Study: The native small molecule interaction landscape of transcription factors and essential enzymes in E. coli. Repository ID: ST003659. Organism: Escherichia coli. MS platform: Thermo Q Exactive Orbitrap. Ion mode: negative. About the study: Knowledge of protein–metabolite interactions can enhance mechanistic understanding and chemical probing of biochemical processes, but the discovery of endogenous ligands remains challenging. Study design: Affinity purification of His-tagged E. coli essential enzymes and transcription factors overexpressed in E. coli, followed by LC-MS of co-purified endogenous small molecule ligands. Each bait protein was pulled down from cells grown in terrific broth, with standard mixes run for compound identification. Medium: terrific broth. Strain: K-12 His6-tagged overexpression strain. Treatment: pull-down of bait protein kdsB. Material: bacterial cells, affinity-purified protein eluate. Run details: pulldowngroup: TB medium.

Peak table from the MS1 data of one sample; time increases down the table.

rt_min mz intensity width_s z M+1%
4.46 235.133 2.8e4 335 - -
4.46 154.123 2.0e4 5 - -
4.46 170.035 1.8e4 81 - -
4.48 109.039 1.8e4 133 - -
4.50 125.899 6.9e4 14 - -
4.50 235.072 4.9e4 5 - -
4.50 182.008 2.5e4 9 - -
4.50 359.171 2.5e4 83 - -
4.50 305.124 2.0e4 10 - -
4.50 158.992 1.7e4 29 - -
4.50 210.040 1.7e4 20 - -
4.50 281.139 1.6e4 18 - -
4.50 167.107 1.6e4 36 - -
4.50 187.115 1.5e4 9 - -
4.50 300.018 1.5e4 14 - -
4.50 197.044 1.3e4 15 - -
4.52 146.986 7.2e4 17 - -
4.52 210.983 2.6e4 14 - -
4.52 216.830 1.8e4 47 - -
4.52 174.949 1.8e4 86 - -
4.52 176.894 1.5e4 20 - -
4.52 261.098 1.5e4 28 - -
4.52 149.096 1.4e4 9 - -
4.54 139.050 1.9e4 232 - -
4.54 389.181 1.6e4 12 - -
4.56 341.288 1.3e4 10 - -
4.59 237.134 1.5e4 12 - -
4.61 121.031 4.0e4 109 - -
4.61 451.255 2.7e4 23 - -
4.61 226.006 2.4e4 116 - -
4.61 215.009 1.8e4 19 - -
4.61 132.899 1.7e4 14 - -
4.61 214.942 1.5e4 35 - -
4.63 226.072 6.7e4 8 - -
4.63 279.087 2.8e4 6 - -
4.63 161.063 1.7e4 69 - -
4.63 271.155 1.7e4 46 - -
4.63 233.191 1.5e4 33 - -
4.63 350.839 1.5e4 24 - -
4.63 317.124 1.3e4 19 - -
4.63 235.082 1.3e4 9 - -
4.65 125.899 9.2e4 13 - -
4.65 207.138 7.8e4 15 - -
4.65 233.924 2.3e4 136 - -
4.65 211.170 1.6e4 18 - -
4.65 204.087 1.6e4 32 - -
4.65 171.847 1.5e4 20 - -
4.65 144.044 1.4e4 13 - -
4.65 307.139 1.3e4 9 - -
4.67 226.108 1.6e4 49 - -
4.67 193.050 1.4e4 17 - -
4.69 116.938 2.2e4 10 - -
4.71 154.964 1.4e4 38 - -
4.76 182.008 4.1e4 12 - -
4.76 209.154 1.4e4 13 - -
4.78 117.045 1.6e4 41 - -
4.78 127.002 1.4e4 20 - -
4.80 193.099 8.5e4 8 - -
4.80 207.102 1.7e4 81 - -
4.82 285.207 2.6e4 12 - -
4.82 133.065 1.4e4 20 - -
4.82 343.139 1.4e4 23 - -
4.84 196.061 2.9e4 38 - -
4.84 149.063 2.5e4 268 - -
4.84 302.985 2.2e4 121 - -
4.84 186.981 1.7e4 9 - -
4.84 109.039 1.6e4 24 - -
4.88 196.024 1.6e4 10 - -
4.88 281.160 1.5e4 19 - -
4.88 237.134 1.5e4 23 - -
4.91 223.097 1.7e4 27 - -
4.93 281.139 1.5e4 26 - -
4.95 201.149 2.1e4 28 - -
4.95 159.084 1.4e4 17 - -
4.97 116.024 1.5e4 13 - -
4.97 180.998 1.4e4 6 - -
4.97 449.239 1.3e4 14 - -
5.01 165.091 2.0e4 47 - -
5.01 167.107 1.7e4 15 - -
5.01 134.972 1.6e4 17 - -
5.03 207.050 2.3e4 175 - -
5.03 345.155 2.0e4 101 - -
5.03 311.150 1.9e4 42 - -
5.03 341.288 1.5e4 29 - -
5.05 285.170 1.7e4 18 - -
5.08 391.197 2.4e4 94 - -
5.08 331.139 2.2e4 138 - -
5.08 297.170 1.8e4 23 - -
5.08 212.092 1.8e4 57 - -
5.08 150.063 1.8e4 61 - -
5.08 330.309 1.6e4 11 - -
5.10 125.899 7.9e4 27 - -
5.10 155.030 5.0e4 8 - -
5.10 271.191 2.9e4 6 - -
5.10 174.961 2.2e4 33 - -
5.10 305.124 1.7e4 27 - -
5.10 259.155 1.7e4 23 - -
5.10 211.060 1.7e4 19 - -
5.10 278.132 1.6e4 11 - -
5.12 162.048 2.1e4 117 - -
